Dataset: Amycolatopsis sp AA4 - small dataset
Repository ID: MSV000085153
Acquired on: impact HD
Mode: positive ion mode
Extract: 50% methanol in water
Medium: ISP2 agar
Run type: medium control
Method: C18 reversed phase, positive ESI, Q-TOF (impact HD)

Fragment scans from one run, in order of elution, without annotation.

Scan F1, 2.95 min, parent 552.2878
> 70.0332 7,
> 72.0492 13,
> 84.0511 8,
> 86.0668 11,
> 110.0445 10,
> 120.0553 45,
> 129.0777 27,
> 169.0762 14,
> 183.1303 17,
> 186.1044 10,
> 187.0888 27,
> 204.1167 24,
> 211.1261 9,
> 215.0858 29,
> 229.1390 11,
> 235.0927 17,
> 262.1041 24,
> 263.0899 11,
> 319.1512 41,
> 320.1539 8,
> 326.1610 21,
> 377.1379 13,
> 432.2413 11,
> 476.2090 11,
> 511.2837 9,
> 529.2958 100,
> 530.2994 29,
> 550.2845 8

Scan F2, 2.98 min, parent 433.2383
> 70.0334 23,
> 84.0510 15,
> 86.0670 26,
> 110.0453 10,
> 120.0551 19,
> 127.0621 55,
> 128.0655 4,
> 128.0807 4,
> 129.0773 22,
> 130.0396 4,
> 136.0522 5,
> 143.0943 6,
> 155.0594 52,
> 156.0603 7,
> 159.0434 6,
> 166.0664 9,
> 171.0925 6,
> 175.1019 4,
> 183.1293 4,
> 188.0525 6,
> 216.1058 16,
> 217.1136 9,
> 229.1390 6,
> 263.1253 100,
> 264.1286 16,
> 303.1201 7,
> 320.1496 33,
> 321.1516 6

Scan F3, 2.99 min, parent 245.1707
> 69.0394 8,
> 70.0334 13,
> 84.0497 12,
> 86.0672 100,
> 87.0685 4,
> 91.0254 7,
> 98.0325 5,
> 105.0426 6,
> 109.0385 4,
> 110.0439 6,
> 120.0553 21,
> 125.0470 4,
> 126.0257 3,
> 129.0777 5,
> 130.0430 7,
> 133.0498 4,
> 142.0456 6,
> 144.0557 5,
> 154.0525 18,
> 155.0560 4,
> 160.0522 4,
> 169.1126 6,
> 172.0910 4,
> 174.0729 4,
> 197.1120 4,
> 198.1116 3,
> 199.0654 3,
> 243.1359 6

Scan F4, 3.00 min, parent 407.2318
> 70.0330 4,
> 84.0506 7,
> 86.0667 23,
> 110.0452 8,
> 120.0555 15,
> 128.0823 100,
> 129.0809 17,
> 132.0777 6,
> 136.0513 5,
> 152.0848 3,
> 164.0855 7,
> 174.0926 5,
> 194.0980 4,
> 197.1104 3,
> 212.1125 6,
> 230.1228 18,
> 231.1221 5,
> 241.1748 6,
> 245.1706 8,
> 287.1839 19,
> 288.1881 3,
> 323.1854 9

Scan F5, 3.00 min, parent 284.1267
> 70.0338 3,
> 84.0509 4,
> 86.0669 3,
> 110.0450 4,
> 120.0554 7,
> 125.0474 3,
> 129.0778 3,
> 130.0406 100,
> 131.0439 10,
> 132.0555 3,
> 135.0680 4,
> 136.0755 13,
> 137.0825 4,
> 146.0462 5,
> 149.0849 12,
> 158.0382 4,
> 159.0712 4,
> 167.0394 4,
> 170.0398 10,
> 185.0512 6,
> 194.0863 9,
> 211.0714 4,
> 223.0699 13,
> 236.1030 8,
> 239.1381 7,
> 267.0978 9

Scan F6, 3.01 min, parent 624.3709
> 86.0669 3,
> 129.0778 7,
> 229.1390 6,
> 283.1278 7,
> 477.9861 3,
> 540.0046 11,
> 622.0292 100

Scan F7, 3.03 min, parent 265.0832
> 167.0400 13,
> 185.0519 9,
> 205.0583 3,
> 206.0663 100,
> 207.0724 30,
> 208.0775 4,
> 219.0752 27,
> 220.0788 6,
> 235.0718 9,
> 247.0719 42,
> 248.0778 9,
> 265.0836 88

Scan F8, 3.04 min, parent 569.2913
> 70.0332 33,
> 84.0512 24,
> 86.0670 61,
> 110.0441 29,
> 120.0553 28,
> 128.0826 69,
> 129.0780 78,
> 136.0528 15,
> 159.0697 19,
> 169.0764 16,
> 183.1297 32,
> 199.0896 16,
> 199.1626 12,
> 201.1061 18,
> 211.1289 15,
> 213.1068 15,
> 215.1219 16,
> 227.0892 15,
> 229.1386 100,
> 230.1383 15,
> 245.1699 16,
> 263.1261 16,
> 283.1281 44,
> 284.1309 13,
> 287.1841 68,
> 323.1849 34,
> 358.1862 14,
> 368.2216 15

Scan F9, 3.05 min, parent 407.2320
> 86.0670 17,
> 100.0845 5,
> 110.0448 4,
> 120.0556 5,
> 128.0825 100,
> 129.0829 12,
> 164.0864 5,
> 174.0919 7,
> 212.1110 6,
> 230.1241 18,
> 231.1257 3,
> 241.1749 3,
> 245.1712 5,
> 287.1840 17,
> 323.1863 6

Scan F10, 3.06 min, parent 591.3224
> 70.0334 28,
> 84.0506 13,
> 86.0670 36,
> 110.0444 20,
> 120.0553 33,
> 128.0833 29,
> 129.0782 63,
> 136.0529 10,
> 156.0520 11,
> 159.0695 11,
> 183.1303 11,
> 187.0866 10,
> 197.1108 10,
> 201.1055 15,
> 203.0851 100,
> 204.0880 14,
> 212.1117 17,
> 213.1068 10,
> 215.1232 11,
> 229.1018 10,
> 229.1384 23,
> 230.1261 10,
> 241.1765 27,
> 248.1347 25,
> 263.1250 49,
> 269.1718 16,
> 325.2052 15,
> 589.3193 11

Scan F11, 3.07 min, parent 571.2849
> 70.0329 29,
> 84.0514 23,
> 86.0671 63,
> 110.0447 29,
> 120.0558 45,
> 128.0829 55,
> 129.0784 90,
> 159.0699 30,
> 169.0765 29,
> 183.1299 24,
> 211.1284 22,
> 213.1069 30,
> 215.1222 31,
> 227.0872 34,
> 229.1385 100,
> 263.1235 25,
> 275.1633 32,
> 283.1285 70,
> 284.1277 26,
> 287.1842 31,
> 295.1169 24,
> 302.1318 21,
> 358.1879 56,
> 359.1864 21,
> 368.2211 29,
> 396.2186 38,
> 450.2188 20,
> 569.2981 21

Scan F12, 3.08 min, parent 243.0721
> 103.0270 4,
> 118.0392 4,
> 130.0407 10,
> 145.0533 18,
> 157.0411 4,
> 170.0506 25,
> 172.0667 100,
> 173.0693 9,
> 190.0783 3,
> 198.0480 81,
> 199.0509 9,
> 200.0635 11,
> 216.0602 44,
> 217.0634 5,
> 243.0724 54

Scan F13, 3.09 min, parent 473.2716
> 70.0334 36,
> 84.0512 14,
> 86.0669 33,
> 98.0320 8,
> 110.0447 17,
> 120.0550 33,
> 126.0307 6,
> 128.0826 10,
> 129.0783 39,
> 130.0408 6,
> 136.0526 7,
> 159.0699 9,
> 183.1299 27,
> 195.0937 8,
> 201.1059 10,
> 203.0845 23,
> 211.1279 17,
> 215.1227 9,
> 217.1174 16,
> 229.1034 6,
> 229.1382 29,
> 245.1137 9,
> 263.1258 100,
> 264.1280 16,
> 302.1389 7,
> 326.1980 17,
> 360.1835 45,
> 361.1858 12

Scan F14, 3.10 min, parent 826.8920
> 70.0336 24,
> 86.0671 25,
> 120.0550 22,
> 129.0779 74,
> 136.0507 25,
> 145.0274 18,
> 159.0473 19,
> 163.0396 29,
> 171.0939 19,
> 183.1294 21,
> 203.0852 27,
> 211.1247 23,
> 213.1051 32,
> 215.1223 22,
> 229.1386 65,
> 245.0966 28,
> 263.1254 100,
> 302.1377 39,
> 325.1053 21,
> 326.1965 19,
> 502.2503 47,
> 529.2752 18,
> 746.3482 26,
> 823.4221 57,
> 823.9304 20,
> 824.4145 78,
> 824.4571 76,
> 824.9310 27

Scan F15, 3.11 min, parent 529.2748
> 70.0334 18,
> 84.0511 7,
> 86.0667 22,
> 110.0447 11,
> 120.0546 12,
> 129.0779 25,
> 136.0520 5,
> 141.0788 5,
> 143.0944 6,
> 155.0616 4,
> 155.0966 10,
> 156.0555 5,
> 159.0697 7,
> 183.0937 10,
> 183.1306 6,
> 188.0517 15,
> 200.1217 30,
> 201.1060 8,
> 205.0801 18,
> 211.1276 4,
> 215.1220 6,
> 228.1185 5,
> 229.1050 4,
> 229.1386 13,
> 263.1258 12,
> 302.1385 100,
> 303.1414 26,
> 360.1856 5

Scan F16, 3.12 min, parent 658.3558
> 70.0333 7,
> 84.0507 3,
> 86.0668 8,
> 110.0440 4,
> 120.0546 4,
> 129.0779 13,
> 141.0792 6,
> 169.0765 27,
> 170.0794 3,
> 183.1298 4,
> 186.0678 4,
> 200.1212 5,
> 215.1227 4,
> 228.1202 4,
> 229.1387 9,
> 245.0994 5,
> 263.1250 34,
> 264.1280 5,
> 283.1273 100,
> 284.1316 16,
> 351.1925 5,
> 368.2210 29,
> 369.2228 6,
> 376.2169 4,
> 379.1908 6,
> 396.2165 33,
> 397.2198 7,
> 658.3552 17

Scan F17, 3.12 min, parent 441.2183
> 70.0331 5,
> 84.0512 5,
> 86.0669 15,
> 100.0840 4,
> 110.0447 7,
> 120.0557 10,
> 128.0824 100,
> 129.0809 16,
> 136.0511 5,
> 164.0858 6,
> 166.0652 10,
> 208.0790 9,
> 212.1111 4,
> 229.1387 4,
> 230.1227 18,
> 275.1619 4,
> 279.1569 8,
> 321.1703 21,
> 322.1727 3,
> 357.1721 10

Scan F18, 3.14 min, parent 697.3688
> 70.0334 4,
> 141.0790 6,
> 169.0767 24,
> 200.1214 6,
> 205.0799 3,
> 283.1278 100,
> 284.1304 16,
> 302.1388 49,
> 303.1416 10,
> 351.1937 5,
> 368.2215 32,
> 369.2242 8,
> 379.1913 6,
> 380.1887 3,
> 396.2176 37,
> 397.2206 9,
> 415.2279 4,
> 465.2783 4,
> 493.2739 4,
> 697.3683 23

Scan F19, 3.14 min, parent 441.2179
> 70.0333 5,
> 84.0507 9,
> 86.0670 22,
> 100.0843 4,
> 110.0449 8,
> 120.0549 14,
> 128.0827 100,
> 129.0806 16,
> 136.0517 6,
> 159.0692 3,
> 162.0699 7,
> 164.0853 5,
> 166.0652 10,
> 183.1313 4,
> 208.0792 12,
> 212.1130 4,
> 229.1391 7,
> 230.1231 18,
> 275.1612 5,
> 279.1567 5,
> 321.1698 21,
> 322.1751 3,
> 357.1727 11

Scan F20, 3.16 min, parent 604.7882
> 70.0332 14,
> 84.0512 6,
> 86.0672 16,
> 110.0444 7,
> 120.0556 11,
> 129.0782 28,
> 136.0519 6,
> 156.0546 4,
> 159.0704 7,
> 173.1070 4,
> 183.1304 7,
> 188.0507 4,
> 201.1057 7,
> 205.0801 15,
> 211.1259 4,
> 213.1057 5,
> 215.1222 6,
> 229.1385 21,
> 244.1187 5,
> 245.0957 5,
> 263.1248 16,
> 302.1385 100,
> 303.1418 19,
> 305.1225 4,
> 415.2263 6,
> 495.1767 4,
> 512.2084 11,
> 602.3332 8

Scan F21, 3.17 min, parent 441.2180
> 70.0338 10,
> 84.0509 13,
> 86.0670 23,
> 105.0426 6,
> 110.0447 14,
> 112.0594 6,
> 120.0553 54,
> 121.0582 6,
> 128.0824 6,
> 129.0781 32,
> 132.0764 6,
> 134.0726 12,
> 136.0524 7,
> 144.0582 12,
> 156.0576 6,
> 162.0700 100,
> 163.0736 11,
> 166.0689 5,
> 174.0932 5,
> 183.1296 10,
> 198.0735 6,
> 213.1075 6,
> 229.1396 15,
> 264.1099 10,
> 279.1578 7,
> 321.1695 15,
> 357.1723 8,
> 439.1925 5

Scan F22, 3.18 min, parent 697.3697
> 70.0340 9,
> 86.0671 17,
> 110.0456 9,
> 120.0552 13,
> 129.0777 39,
> 136.0525 7,
> 141.0784 12,
> 159.0694 7,
> 169.0767 22,
> 183.1309 9,
> 211.1286 8,
> 215.1225 8,
> 229.1388 24,
> 244.1168 8,
> 263.1258 14,
> 283.1282 100,
> 284.1224 15,
> 302.1390 68,
> 303.1422 16,
> 325.1407 12,
> 351.1937 8,
> 368.2211 35,
> 369.2119 9,
> 396.2176 40,
> 397.2148 11,
> 694.3680 7,
> 695.3641 10,
> 697.3673 33

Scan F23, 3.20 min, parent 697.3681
> 70.0333 40,
> 84.0515 19,
> 86.0670 52,
> 110.0455 32,
> 120.0551 42,
> 129.0780 71,
> 136.0515 24,
> 169.0773 29,
> 183.1298 24,
> 199.0897 15,
> 201.1057 16,
> 211.1281 16,
> 213.1063 17,
> 215.1212 24,
> 229.1390 60,
> 243.1199 16,
> 263.1265 39,
> 283.1276 100,
> 284.1253 31,
> 302.1392 89,
> 303.1399 16,
> 368.2204 38,
> 369.2080 17,
> 396.2179 42,
> 397.2076 16,
> 694.3419 18,
> 695.3530 32,
> 697.3644 47

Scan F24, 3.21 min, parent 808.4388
> 70.0329 8,
> 84.0507 9,
> 86.0668 15,
> 110.0449 9,
> 120.0555 16,
> 129.0782 39,
> 136.0525 11,
> 211.1271 8,
> 213.1075 11,
> 215.1224 12,
> 226.1028 9,
> 226.1388 29,
> 229.1378 37,
> 245.1039 7,
> 263.1241 22,
> 302.1364 18,
> 394.2016 33,
> 479.2957 25,
> 480.2996 8,
> 489.2777 27,
> 507.2897 100,
> 508.2936 24,
> 792.6014 18,
> 793.6048 9,
> 805.3763 10,
> 805.4335 15,
> 806.4172 17,
> 808.4389 72

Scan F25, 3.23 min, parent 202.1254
> 72.0492 12,
> 86.0673 100,
> 87.0697 5,
> 132.0771 22

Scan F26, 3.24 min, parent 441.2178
> 70.0331 38,
> 84.0517 24,
> 86.0669 54,
> 110.0445 47,
> 115.0617 14,
> 120.0552 93,
> 129.0777 100,
> 130.0414 15,
> 132.0598 15,
> 132.0775 22,
> 134.0720 13,
> 136.0524 25,
> 139.0623 14,
> 141.0798 15,
> 148.0886 16,
> 152.0849 16,
> 156.0569 15,
> 159.0696 19,
> 162.0701 80,
> 163.0701 13,
> 183.1301 33,
> 195.0945 14,
> 211.1259 21,
> 229.1375 75,
> 279.1293 14,
> 291.0652 16,
> 309.0753 28,
> 321.1671 16

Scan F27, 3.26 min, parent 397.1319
> 70.0336 75,
> 84.0506 64,
> 86.0666 79,
> 105.0428 32,
> 110.0427 51,
> 112.0593 18,
> 116.0442 29,
> 120.0551 100,
> 129.0771 89,
> 130.0409 32,
> 136.0531 29,
> 140.0596 20,
> 146.0374 21,
> 156.0575 30,
> 158.0691 20,
> 166.0657 27,
> 175.0992 26,
> 184.0780 19,
> 186.1094 54,
> 188.0517 72,
> 202.0882 23,
> 229.1359 35,
> 238.1033 18,
> 239.1562 18,
> 240.1553 44,
> 309.1108 18,
> 380.1951 18,
> 395.1870 21

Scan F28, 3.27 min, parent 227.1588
> 72.0131 4,
> 86.0667 39,
> 98.0687 6,
> 113.0078 4,
> 114.0650 12,
> 154.1372 38,
> 181.0565 9,
> 182.0641 100,
> 182.1349 8,
> 183.0683 20,
> 199.1613 3,
> 225.1224 39

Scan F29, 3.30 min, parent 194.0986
> 65.0070 4,
> 82.0349 7,
> 92.0204 24,
> 93.0291 10,
> 94.0368 57,
> 96.0170 4,
> 105.0451 4,
> 107.0222 9,
> 108.0582 4,
> 110.0331 13,
> 111.0381 5,
> 118.0386 7,
> 120.0173 4,
> 120.0539 7,
> 122.0717 4,
> 123.0648 5,
> 131.0572 4,
> 132.0557 7,
> 133.0645 14,
> 134.0721 12,
> 135.0693 5,
> 138.0313 100,
> 139.0345 5,
> 148.0901 29,
> 149.0910 7,
> 177.1201 6,
> 192.0263 5,
> 194.0986 40

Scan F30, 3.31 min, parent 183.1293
> 72.0490 9,
> 113.0133 3,
> 115.0289 4,
> 130.0409 20,
> 140.0258 62,
> 141.0304 4,
> 143.0491 3,
> 157.0551 15,
> 166.0324 3,
> 167.0395 100,
> 168.0410 5

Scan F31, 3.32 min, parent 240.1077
> 80.0192 6,
> 82.0354 35,
> 91.0254 7,
> 92.0204 10,
> 94.0366 47,
> 95.0205 7,
> 105.0439 4,
> 106.0380 4,
> 108.0167 9,
> 108.0540 6,
> 110.0333 55,
> 113.0322 5,
> 120.0556 7,
> 132.0568 9,
> 133.0638 12,
> 134.0362 4,
> 134.0724 9,
> 138.0310 100,
> 139.0350 7,
> 146.0757 5,
> 148.0897 52,
> 149.0902 5,
> 158.0748 4,
> 166.0286 5,
> 176.0885 5,
> 185.0876 9,
> 194.0987 30,
> 238.1442 7

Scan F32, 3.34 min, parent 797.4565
> 86.0675 7,
> 120.0547 9,
> 129.0780 11,
> 155.0598 8,
> 172.0867 9,
> 211.1276 7,
> 213.1064 100,
> 214.1095 12,
> 229.1384 7,
> 240.1577 8,
> 263.1263 9,
> 268.1528 22,
> 285.1803 6,
> 325.1748 6,
> 326.1986 11,
> 353.2455 9,
> 381.2422 16,
> 438.2635 10,
> 444.2543 9,
> 472.2505 27,
> 473.2532 10,
> 557.3418 26,
> 558.3433 7,
> 585.3380 64,
> 586.3425 20,
> 593.3645 6,
> 795.4128 6,
> 797.4590 11

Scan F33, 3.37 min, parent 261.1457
> 85.0102 5,
> 86.0670 15,
> 91.0238 8,
> 103.0274 10,
> 105.0427 8,
> 113.0085 19,
> 114.0675 4,
> 120.0551 100,
> 121.0578 9,
> 131.0247 5,
> 132.0564 5,
> 148.0542 4,
> 170.0845 6,
> 188.1241 41,
> 189.1309 3,
> 198.0750 3,
> 216.1213 3,
> 233.1484 3

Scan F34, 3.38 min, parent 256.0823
> 115.0283 13,
> 155.0622 5,
> 165.0492 42,
> 166.0514 5,
> 167.0518 25,
> 168.0585 7,
> 180.0611 30,
> 181.0675 9,
> 182.0769 100,
> 183.0800 13,
> 199.0344 4,
> 210.0739 26,
> 211.0769 4,
> 228.0859 22

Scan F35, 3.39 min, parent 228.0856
> 115.0281 18,
> 117.0436 4,
> 155.0625 5,
> 165.0486 33,
> 166.0522 3,
> 167.0520 24,
> 168.0583 6,
> 180.0612 41,
> 181.0658 8,
> 182.0770 100,
> 183.0800 13,
> 228.0861 17

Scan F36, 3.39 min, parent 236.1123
> 91.0269 4,
> 103.0265 9,
> 107.0311 3,
> 120.0550 100,
> 121.0579 10,
> 123.0669 7,
> 131.0245 4,
> 133.0626 3,
> 135.0674 4,
> 136.0525 4,
> 146.0737 4,
> 147.0332 4,
> 148.0941 3,
> 150.0929 5,
> 163.0650 4,
> 165.0481 10,
> 165.1172 14,
> 166.0638 4,
> 167.0508 6,
> 180.0620 6,
> 181.0650 6,
> 183.0839 3,
> 190.0735 4,
> 191.0947 4,
> 191.1361 4,
> 192.1295 6,
> 207.0698 3,
> 210.0723 6

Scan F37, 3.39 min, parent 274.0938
> 115.0289 12,
> 155.0634 3,
> 165.0490 39,
> 166.0514 5,
> 167.0520 22,
> 168.0599 7,
> 180.0608 32,
> 181.0672 10,
> 182.0769 100,
> 183.0808 12,
> 210.0739 27,
> 211.0771 3,
> 228.0856 12

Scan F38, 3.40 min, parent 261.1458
> 91.0255 9,
> 120.0551 8,
> 154.0422 15,
> 155.0462 3,
> 181.0570 81,
> 182.0597 11,
> 188.1250 3,
> 221.0548 4,
> 259.1090 100

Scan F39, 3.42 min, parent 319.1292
> 86.0674 3,
> 110.0444 4,
> 132.0307 3,
> 160.0284 39,
> 161.0319 3,
> 162.0443 4,
> 178.0414 100,
> 179.0441 9,
> 187.0433 6,
> 188.0254 19,
> 205.0547 16,
> 206.0383 42,
> 207.0405 5,
> 217.0533 7,
> 219.0392 3,
> 231.0734 3,
> 237.0516 4,
> 255.1091 11,
> 273.1215 39,
> 274.1250 6

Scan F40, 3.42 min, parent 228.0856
> 70.0337 10,
> 91.0268 6,
> 92.0204 8,
> 95.0340 7,
> 98.0314 6,
> 107.0227 40,
> 121.0489 26,
> 122.0583 100,
> 123.0649 47,
> 124.0701 12,
> 128.0372 6,
> 135.0636 10,
> 143.0491 10,
> 157.0647 7,
> 165.0486 10,
> 165.1057 8,
> 167.0521 13,
> 168.0617 9,
> 172.0560 10,
> 181.0507 7,
> 182.0791 17,
> 184.0578 10,
> 185.0524 15,
> 199.0460 7,
> 210.0730 7,
> 211.1060 16,
> 214.0976 6,
> 228.0885 9

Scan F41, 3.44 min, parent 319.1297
> 70.0328 6,
> 79.0231 6,
> 84.0503 13,
> 86.0685 17,
> 103.0272 9,
> 105.0164 7,
> 105.0424 9,
> 110.0412 7,
> 120.0251 7,
> 120.0552 98,
> 121.0587 5,
> 129.0780 11,
> 134.0714 10,
> 146.0358 6,
> 148.0902 6,
> 157.0499 6,
> 160.0288 33,
> 166.0641 8,
> 175.1005 6,
> 178.0411 100,
> 188.0251 7,
> 205.0551 6,
> 206.0382 31,
> 217.0570 12,
> 255.1071 9,
> 273.1223 31,
> 274.1266 7,
> 292.1927 6

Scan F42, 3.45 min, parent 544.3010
> 70.0328 28,
> 84.0135 20,
> 86.0666 62,
> 102.0277 18,
> 110.0465 21,
> 120.0560 39,
> 129.0414 26,
> 129.0782 100,
> 136.0519 29,
> 144.0591 14,
> 147.0542 36,
> 157.1122 89,
> 159.0711 24,
> 166.0655 14,
> 172.1094 15,
> 185.1087 20,
> 202.1616 23,
> 211.1278 26,
> 213.1068 14,
> 229.1416 21,
> 230.1415 13,
> 240.1169 19,
> 244.0777 17,
> 245.0652 21,
> 258.0970 18,
> 263.1251 25,
> 541.2537 18,
> 542.2806 27

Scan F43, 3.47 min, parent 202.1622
> 72.0502 3,
> 83.0588 4,
> 84.0530 5,
> 89.0098 6,
> 103.0256 4,
> 105.0421 6,
> 116.0238 12,
> 116.9604 4,
> 123.0561 4,
> 128.0384 7,
> 142.1366 42,
> 143.1440 6,
> 144.0209 100,
> 144.0590 4,
> 145.0253 5,
> 183.0732 5,
> 186.0922 3

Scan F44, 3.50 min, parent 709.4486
> 86.0665 41,
> 89.0313 50,
> 117.0662 15,
> 120.0547 26,
> 124.0566 14,
> 129.0779 41,
> 131.0442 15,
> 133.0611 100,
> 136.0533 14,
> 146.0717 16,
> 155.0756 30,
> 177.0919 84,
> 178.0962 14,
> 188.0839 15,
> 203.0854 14,
> 213.1050 13,
> 215.1211 20,
> 229.1380 42,
> 263.1269 23,
> 265.1495 18,
> 310.1667 15,
> 365.0959 15,
> 663.3841 14,
> 706.3563 17,
> 706.3843 15,
> 707.2932 14,
> 707.3585 37,
> 707.4006 29

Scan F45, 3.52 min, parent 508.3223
> 70.0329 6,
> 80.0245 7,
> 86.0662 15,
> 87.0157 10,
> 89.0307 57,
> 102.0398 27,
> 110.0452 10,
> 111.0468 6,
> 120.0560 22,
> 124.0563 18,
> 129.0779 29,
> 133.0617 100,
> 134.0653 6,
> 136.0503 5,
> 146.0708 10,
> 155.0774 17,
> 175.0767 8,
> 177.0917 43,
> 178.0953 6,
> 188.0534 5,
> 195.1177 8,
> 199.1073 11,
> 213.1336 5,
> 221.1213 19,
> 229.1384 12,
> 233.1133 7,
> 263.1234 6,
> 277.2050 8

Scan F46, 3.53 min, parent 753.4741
> 70.0350 17,
> 86.0668 23,
> 89.0313 28,
> 110.0441 20,
> 117.0666 34,
> 120.0553 33,
> 129.0773 52,
> 133.0616 100,
> 136.0513 23,
> 155.0770 20,
> 159.0779 15,
> 177.0927 97,
> 211.1266 32,
> 213.1072 17,
> 221.1216 29,
> 229.1386 38,
> 245.1041 19,
> 263.1268 21,
> 265.1414 19,
> 449.2419 15,
> 526.2510 17,
> 622.0288 50,
> 750.3836 33,
> 750.4182 29,
> 750.4800 15,
> 751.3439 32,
> 751.4003 67,
> 751.4789 15

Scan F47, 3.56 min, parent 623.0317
> 70.0335 5,
> 84.0523 4,
> 86.0673 7,
> 110.0443 7,
> 120.0552 7,
> 129.0770 12,
> 229.1404 4,
> 263.1248 5,
> 329.9478 4,
> 331.9433 7,
> 351.9523 6,
> 373.9582 4,
> 393.9643 10,
> 413.9753 9,
> 415.9647 10,
> 455.9842 10,
> 457.9760 4,
> 475.9909 11,
> 477.9835 25,
> 540.0042 70,
> 541.0046 8,
> 558.0168 24,
> 620.3289 7,
> 621.3270 4,
> 623.0327 100

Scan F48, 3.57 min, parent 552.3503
> 70.0333 12,
> 72.9969 7,
> 80.0247 10,
> 84.0521 6,
> 86.0665 8,
> 87.0153 9,
> 89.0305 51,
> 102.0400 21,
> 110.0443 7,
> 120.0544 15,
> 124.0550 17,
> 129.0774 23,
> 133.0618 100,
> 144.0566 6,
> 146.0708 15,
> 155.0789 19,
> 166.0665 6,
> 177.0918 49,
> 183.1308 6,
> 221.1222 11,
> 229.1359 11,
> 243.1343 6,
> 263.1275 7,
> 265.1515 7,
> 423.2169 7,
> 536.3032 8,
> 550.2712 11,
> 550.3421 8

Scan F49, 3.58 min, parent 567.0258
> 80.0250 10,
> 84.0510 7,
> 86.0670 12,
> 89.0308 57,
> 102.0394 20,
> 120.0553 17,
> 124.0555 22,
> 129.0780 27,
> 131.0452 10,
> 133.0616 100,
> 134.0627 6,
> 136.0513 7,
> 146.0703 11,
> 155.0772 24,
> 166.0680 7,
> 168.0849 9,
> 172.1138 6,
> 175.0760 7,
> 177.0917 74,
> 178.0939 7,
> 199.1073 14,
> 221.1217 33,
> 227.0858 5,
> 229.1371 10,
> 244.1508 7,
> 265.1498 9,
> 565.2568 7,
> 565.2941 7

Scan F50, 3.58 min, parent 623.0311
> 84.0509 4,
> 86.0670 10,
> 110.0436 4,
> 120.0546 9,
> 129.0781 12,
> 263.1241 5,
> 289.9321 6,
> 331.9452 7,
> 351.9504 8,
> 352.9365 4,
> 393.9629 19,
> 395.9615 4,
> 413.9713 9,
> 415.9683 10,
> 455.9824 14,
> 457.9792 6,
> 475.9894 15,
> 477.9835 33,
> 540.0037 80,
> 541.0059 11,
> 558.0143 27,
> 623.0326 100

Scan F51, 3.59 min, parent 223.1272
> 94.0380 6,
> 108.0516 4,
> 121.0507 33,
> 122.0584 11,
> 134.0600 24,
> 135.0675 49,
> 136.0751 8,
> 137.0826 3,
> 146.0746 3,
> 148.0779 4,
> 149.0859 7,
> 162.0955 5,
> 163.0655 47,
> 163.1018 11,
> 164.0690 5,
> 177.1189 75,
> 178.1035 9,
> 178.1230 10,
> 180.0689 4,
> 181.0773 100,
> 182.0795 11,
> 195.0941 5,
> 205.1153 32,
> 206.1180 4,
> 208.1037 9,
> 223.1269 32
